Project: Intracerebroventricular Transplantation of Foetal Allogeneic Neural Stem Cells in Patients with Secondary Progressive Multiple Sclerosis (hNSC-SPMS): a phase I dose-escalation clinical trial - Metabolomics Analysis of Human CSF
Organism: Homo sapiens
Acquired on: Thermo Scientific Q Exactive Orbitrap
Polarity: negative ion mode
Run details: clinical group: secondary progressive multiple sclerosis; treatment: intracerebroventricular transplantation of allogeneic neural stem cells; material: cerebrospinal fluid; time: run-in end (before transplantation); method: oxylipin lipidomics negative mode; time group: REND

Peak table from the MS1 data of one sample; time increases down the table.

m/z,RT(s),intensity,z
152.0819,91,4.2e4,-
195.0770,92,3.3e4,-
180.9232,92,2.3e4,-
297.2438,92,2.0e4,-
341.9082,92,1.9e4,-
197.0926,93,5.5e4,-
177.1026,93,2.1e4,-
154.0976,93,4.1e4,-
263.1516,93,2.2e4,-
187.9412,93,2.1e4,-
163.0868,93,7.8e4,-
193.0977,93,4.1e4,-
161.0712,93,3.8e4,-
191.0820,93,3.8e4,-
210.1244,93,3.0e4,-
256.1303,93,2.2e4,-
234.1247,94,3.9e4,-
188.0823,94,7.0e4,-
223.3755,94,2.3e4,-
239.4452,94,2.0e4,-
117.0590,95,2.4e4,-
125.0709,95,2.1e5,-
262.1312,95,1.9e4,-
222.1245,95,4.6e4,-
155.8924,95,2.6e4,-
196.8846,95,2.1e4,-
131.0702,96,1.3e5,-
220.1089,96,6.3e4,-
210.0880,96,3.7e4,-
221.1292,96,2.1e4,-
431.1236,96,2.0e4,-
206.0931,96,9.0e4,-
166.9234,96,2.4e4,-
250.1197,96,2.3e4,-
152.9036,96,2.3e4,-
197.9019,96,2.1e4,-
265.1309,96,1.9e4,-
136.8932,97,3.4e4,-
266.1513,97,2.1e4,-
179.0819,97,6.3e4,-
196.0722,97,2.2e4,-
271.2281,97,2.1e4,-
168.0658,97,2.6e4,-
447.0643,97,2.2e4,-
272.1155,97,1.9e4,-
173.0812,98,1.1e5,-
141.0659,98,8.7e4,-
136.0394,98,2.8e4,-
186.0667,98,2.4e4,-
195.0629,98,2.2e4,-
185.0925,98,3.2e4,-
212.1038,98,3.0e4,-
187.9411,98,2.1e4,-
119.0336,99,6.7e4,-
192.0773,99,6.6e4,-
157.0610,99,3.8e4,-
223.1197,99,3.0e4,-
127.8691,99,2.9e4,-
246.1249,99,1.9e4,-
138.0550,99,1.3e5,-
117.0446,99,2.5e4,-
263.1516,99,2.2e4,-
208.1087,99,7.5e4,-
131.0604,99,4.5e4,-
122.0236,99,2.4e4,-
187.1333,99,2.2e4,-
111.0551,100,5.6e4,-
123.9453,100,2.2e4,-
126.0549,100,1.4e5,-
182.0928,100,8.2e4,-
187.0064,100,7.1e4,-
168.0770,100,6.4e4,-
129.0658,100,4.1e4,-
136.8934,100,3.5e4,-
167.0818,101,9.6e4,-
168.1134,101,5.4e4,-
122.0712,101,2.7e4,-
309.8566,101,2.7e4,-
116.0341,101,2.4e4,-
184.1085,101,2.2e4,-
281.9502,101,2.1e4,-
256.1303,101,2.1e4,-
208.0724,101,2.1e4,-
267.0725,101,2.0e4,-
237.1356,101,2.0e4,-
183.9122,101,3.1e4,-
257.9137,101,2.4e4,-
181.0612,101,2.1e4,-
165.0660,101,9.0e4,-
205.0726,101,3.3e4,-
209.0928,101,3.2e4,-
158.0351,101,2.4e4,-
183.0768,102,6.6e4,-
163.0505,102,2.6e4,-
176.0458,102,2.4e4,-
263.1152,102,2.3e4,-
124.0392,102,5.8e4,-
169.0610,102,4.2e4,-
310.8546,102,3.0e4,-
210.0780,102,1.8e4,-
150.0663,103,2.9e5,-
194.0929,103,1.1e5,-
196.1086,103,6.4e4,-
171.0767,103,3.8e4,-
193.0725,103,3.4e4,-
200.0824,103,2.5e4,-
207.0118,103,2.4e4,-
573.1097,103,2.1e4,-
135.0189,103,2.0e4,-
151.0391,103,4.2e4,-
143.0815,103,3.3e4,-
136.0157,103,3.1e4,-
202.1080,103,2.7e4,-
198.9359,103,2.6e4,-
596.0104,103,2.2e4,-
153.0660,103,9.1e4,-
177.0662,103,3.7e4,-
190.0616,103,2.8e4,-
196.8942,104,3.8e4,-
136.8932,104,3.4e4,-
233.9466,104,2.7e4,-
202.9644,104,2.2e4,-
129.0294,104,2.0e4,-
123.0552,104,2.3e5,-
151.0867,104,5.9e4,-
235.1200,104,5.1e4,-
222.0882,104,4.0e4,-
224.1038,104,3.7e4,-
172.0509,104,2.7e4,-
186.1129,104,2.2e4,-
169.0974,105,6.6e4,-
253.9551,105,5.8e4,-
239.9030,105,5.0e4,-
236.1040,105,3.9e4,-
238.1197,105,2.7e4,-
217.0725,105,2.3e4,-
207.1246,105,2.1e4,-
271.2281,105,2.1e4,-
204.9656,105,2.0e4,-
226.1196,105,1.9e4,-
211.1084,105,3.0e4,-
237.0992,105,2.5e4,-
274.1314,105,2.5e4,-
115.0289,105,2.0e4,-
145.9298,105,3.4e4,-
137.0457,105,2.6e4,-
264.1355,105,2.2e4,-
180.9232,105,2.2e4,-
146.9602,106,1.8e5,-
207.9307,106,1.2e5,-
246.0996,106,2.3e4,-
235.9260,106,1.2e5,-
198.0880,106,4.3e4,-
251.1150,106,2.5e4,-
194.9237,107,3.2e4,-
141.0295,107,3.0e4,-
248.1153,107,2.1e4,-
135.0553,107,8.7e4,-
147.0554,107,7.2e4,-
233.1043,107,5.1e4,-
218.0932,107,4.2e4,-
127.0137,107,3.3e4,-
118.9650,107,2.6e4,-
187.9411,107,2.2e4,-
297.2438,107,2.0e4,-
164.9303,107,3.8e4,-
228.0889,107,2.8e4,-
213.0886,107,2.1e4,-
147.9202,108,8.0e4,-
287.9417,108,2.0e4,-
270.1363,108,1.8e4,-
164.0821,108,1.7e5,-
221.1041,108,6.3e4,-
209.0789,108,4.0e4,-
191.0568,108,3.1e4,-
204.0886,108,2.9e4,-
214.0733,108,2.7e4,-
125.0960,108,2.6e4,-
173.0713,108,2.2e4,-
159.0556,108,2.1e4,-
170.0716,108,2.0e4,-
137.8913,108,2.0e4,-
327.9742,108,1.9e4,-
187.0969,109,1.8e5,-
235.9444,109,1.0e5,-
146.0714,109,8.7e4,-
193.1089,109,4.2e4,-
179.0930,109,4.0e4,-
335.9165,109,2.2e4,-
286.1312,109,1.9e4,-
596.0102,109,1.8e4,-
138.0662,109,8.5e4,-
156.0657,109,3.8e4,-
209.1040,109,3.1e4,-
160.0871,109,2.1e4,-
174.0774,109,2.7e4,-
263.1515,109,2.1e4,-
260.1154,110,2.5e4,-
206.0819,110,2.3e4,-
267.0723,110,2.0e4,-
147.0667,110,1.2e5,-
129.0447,110,2.7e4,-
160.0619,110,2.2e4,-
144.0557,111,8.8e4,-
245.1040,111,3.9e4,-
165.0773,111,3.9e4,-
242.1046,111,3.0e4,-
121.0589,111,2.5e4,-
195.0882,111,2.4e4,-
184.0621,111,2.1e4,-
209.0666,111,1.8e4,-
166.0977,111,1.0e5,-
198.0780,111,3.7e4,-
135.0665,111,2.9e4,-
210.0781,111,2.8e4,-
212.0936,111,2.8e4,-
108.0554,111,2.7e4,-
149.9359,111,1.4e5,-
186.0779,111,5.7e4,-
148.9178,111,4.0e4,-
230.1045,111,3.7e4,-
244.1203,111,3.6e4,-
162.0777,111,2.2e4,-
188.0571,111,2.0e4,-
107.0350,112,1.4e5,-
159.0667,112,1.2e5,-
179.1012,112,5.3e4,-
134.0713,112,4.8e4,-
161.0824,112,4.2e4,-
147.9566,112,3.9e4,-
256.1205,112,3.1e4,-
183.0665,112,3.0e4,-
187.9411,112,2.2e4,-
165.0547,112,2.0e4,-
214.0982,112,2.0e4,-
143.0353,112,1.9e4,-
132.0556,112,2.3e5,-
131.0354,112,1.7e5,-
225.0074,112,1.6e5,-
121.0507,112,1.5e5,-
203.0933,112,1.1e5,-
217.1091,112,1.1e5,-
114.9328,112,9.8e4,-
215.0929,112,7.3e4,-
119.0603,112,5.9e4,-
190.0728,112,3.6e4,-
158.0714,112,3.3e4,-
232.1201,112,3.3e4,-
200.0935,112,3.3e4,-
199.0620,112,2.4e4,-
169.0503,112,2.2e4,-
209.8222,112,1.9e4,-
191.0932,113,1.0e5,-
226.0066,113,2.1e4,-
175.8609,113,2.5e4,-
219.1248,113,3.5e4,-
172.0971,113,1.9e4,-
258.1360,114,2.7e4,-
196.9714,114,2.5e4,-
255.0875,114,2.1e4,-
245.1403,114,2.0e4,-
250.1560,114,1.9e4,-
176.0822,115,1.0e5,-
205.1090,115,9.8e4,-
190.0980,115,9.0e4,-
192.9283,115,8.8e4,-
229.1091,115,7.0e4,-
236.1404,115,5.4e4,-
202.0981,115,5.4e4,-
204.1138,115,5.2e4,-
231.1248,115,4.3e4,-
249.1357,115,3.1e4,-
231.9314,115,2.8e4,-
190.9493,115,2.8e4,-
218.1043,115,2.8e4,-
287.1508,115,2.3e4,-
186.1130,115,1.9e4,-
158.0895,115,1.9e4,-
185.0817,115,5.6e4,-
118.0497,115,4.8e4,-
176.0921,115,4.6e4,-
323.8845,115,2.6e4,-
112.9980,115,2.4e4,-
168.0658,115,1.9e4,-
118.9257,115,9.6e4,-
216.8534,115,4.7e4,-
259.1199,115,3.6e4,-
174.8632,115,3.3e4,-
263.1516,115,2.3e4,-
246.1249,115,2.0e4,-
132.9223,116,7.3e4,-
136.8935,116,4.0e4,-
180.1135,116,2.4e4,-
157.0861,117,2.1e5,-
200.1287,117,1.0e5,-
243.0180,117,4.7e4,-
130.9825,117,4.1e4,-
225.0738,117,3.5e4,-
144.9224,117,4.8e4,-
150.9818,117,1.9e4,-
261.1348,118,1.0e5,-
240.0638,118,5.5e4,-
174.8864,118,2.0e4,-
257.9136,119,1.8e4,-
118.9315,119,2.8e4,-
177.1026,119,2.0e4,-
141.0910,119,1.9e4,-
198.9358,120,1.8e4,-
137.8913,120,1.8e4,-
213.0771,121,3.7e4,-
345.1557,121,5.2e4,-
397.8888,121,2.6e4,-
155.1068,122,3.7e4,-
144.0445,122,2.4e4,-
316.9481,122,2.1e4,-
118.9256,122,8.4e4,-
127.0389,123,3.3e4,-
288.0894,123,1.9e4,-
322.8868,123,1.9e4,-
273.0982,124,4.5e4,-
297.1344,125,4.7e4,-
343.1399,125,4.4e4,-
135.0440,125,6.7e4,-
256.1555,125,3.9e4,-
148.9791,125,2.7e4,-
224.0928,126,2.5e4,-
359.0842,126,1.8e4,-
226.9971,126,3.1e4,-
186.1129,127,6.8e4,-
357.2397,127,5.2e4,-
209.0790,127,1.3e5,-
249.9781,127,8.9e4,-
125.0960,127,6.6e4,-
493.0694,127,2.0e4,-
543.2814,127,2.3e4,-
236.9121,127,2.1e4,-
178.9931,127,1.8e4,-
360.2396,129,4.6e4,-
212.1288,129,2.0e4,-
745.1391,129,1.9e4,-
299.9347,129,1.2e5,-
281.9684,129,5.1e4,-
273.1350,129,3.7e4,-
258.1712,129,3.5e4,-
313.1294,129,2.0e4,-
264.9659,129,2.6e5,-
307.9478,129,1.3e5,-
243.1238,129,8.6e4,-
220.9755,129,8.5e4,-
310.9313,129,8.5e4,-
118.9256,129,7.5e4,-
247.9632,129,6.8e4,-
227.0925,129,5.6e4,-
254.9368,129,5.5e4,-
241.1083,129,5.0e4,-
359.9460,129,4.9e4,-
299.1502,129,3.4e4,-
307.9682,129,3.0e4,-
289.9059,129,2.9e4,-
155.0704,129,2.7e4,-
321.9998,129,2.6e4,-
312.9343,129,2.5e4,-
335.8885,129,2.2e4,-
349.9171,129,2.2e4,-
327.1450,129,2.1e4,-
255.0107,130,2.3e5,-
281.0100,130,1.3e5,-
431.9614,130,1.2e5,1
382.0053,130,8.2e4,1
451.9881,130,7.3e4,-
253.0150,130,6.8e4,-
465.1103,130,5.9e4,-
227.0155,130,5.7e4,-
307.9320,130,5.3e4,-
165.0185,130,4.8e4,-
278.9944,130,4.7e4,-
355.0470,130,4.7e4,-
375.0534,130,4.5e4,-
304.9327,130,4.4e4,-
419.9775,130,4.4e4,-
407.9842,130,4.1e4,-
265.9654,130,3.4e4,-
183.1020,130,3.3e4,-
249.0321,130,3.2e4,-
306.9307,130,3.1e4,-
326.9257,130,2.5e4,-
499.9496,130,2.5e4,-
291.9031,130,2.4e4,-
421.9741,130,2.2e4,-
194.0486,130,2.2e4,-
260.9162,130,2.1e4,-
211.0459,130,1.7e5,-
267.9640,130,6.6e4,-
223.9738,130,5.6e4,-
308.9305,130,4.9e4,-
271.1190,130,3.2e4,-
285.1346,130,2.9e4,-
229.0113,130,2.4e4,-
221.0817,130,2.3e4,-
256.0096,130,2.3e4,-
